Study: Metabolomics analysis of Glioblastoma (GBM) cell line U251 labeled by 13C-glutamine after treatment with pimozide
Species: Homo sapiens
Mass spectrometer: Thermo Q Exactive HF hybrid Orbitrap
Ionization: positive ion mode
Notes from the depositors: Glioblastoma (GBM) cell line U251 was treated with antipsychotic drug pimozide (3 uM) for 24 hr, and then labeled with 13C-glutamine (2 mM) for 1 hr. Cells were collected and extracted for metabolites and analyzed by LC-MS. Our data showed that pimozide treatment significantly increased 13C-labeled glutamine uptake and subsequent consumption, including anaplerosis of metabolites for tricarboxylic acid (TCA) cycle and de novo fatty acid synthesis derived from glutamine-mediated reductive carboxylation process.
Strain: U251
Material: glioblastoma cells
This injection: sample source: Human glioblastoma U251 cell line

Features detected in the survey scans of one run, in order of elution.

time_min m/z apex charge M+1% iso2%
7.79 584.088 4.3e5 1 20 -
7.79 405.008 2.5e5 1 11 -
7.79 589.043 1.6e5 1 17 -
7.80 130.050 2.5e5 - - -
7.80 148.060 1.8e5 - - -
7.80 180.105 3.5e5 - - -
7.80 147.076 3.3e5 - - -
7.80 116.070 3.1e5 - - -
7.80 258.109 1.4e5 - - -
7.80 380.111 1.4e5 - - -
7.80 263.123 1.4e5 - - -
7.81 136.061 4.9e5 - - -
7.81 399.143 1.2e6 1 19 -
7.81 268.103 5.5e5 1 9 -
7.82 168.076 1.6e5 - - -
7.83 303.047 1.3e5 - - -
7.84 210.110 1.5e5 - - -
7.84 104.070 4.8e5 - - -
7.87 401.152 1.7e5 1 21 -
7.87 189.159 1.1e6 1 10 -
7.87 245.056 2.7e5 - - -
7.87 343.114 1.8e5 1 18 -
7.87 287.089 6.7e5 1 13 -
7.87 345.129 4.1e5 - - -
7.87 301.104 2.6e5 - - -
7.87 218.186 2.6e5 1 10 -
7.87 357.129 2.2e5 - - -
7.87 283.094 1.8e5 - - -
7.87 225.052 1.5e5 - - -
7.88 327.119 1.5e5 - - -
7.90 197.079 3.9e5 - - -
7.91 204.026 2.4e5 - - -
7.91 208.982 3.5e5 - - -
7.92 140.994 3.7e5 - - -
7.93 147.168 2.0e5 - - -
7.94 246.181 4.6e5 1 12 -
7.95 205.154 3.9e5 1 10 -
7.96 170.092 5.5e5 - - -
7.99 291.129 2.4e5 1 12 -
8.00 307.082 1.1e6 2 28 -
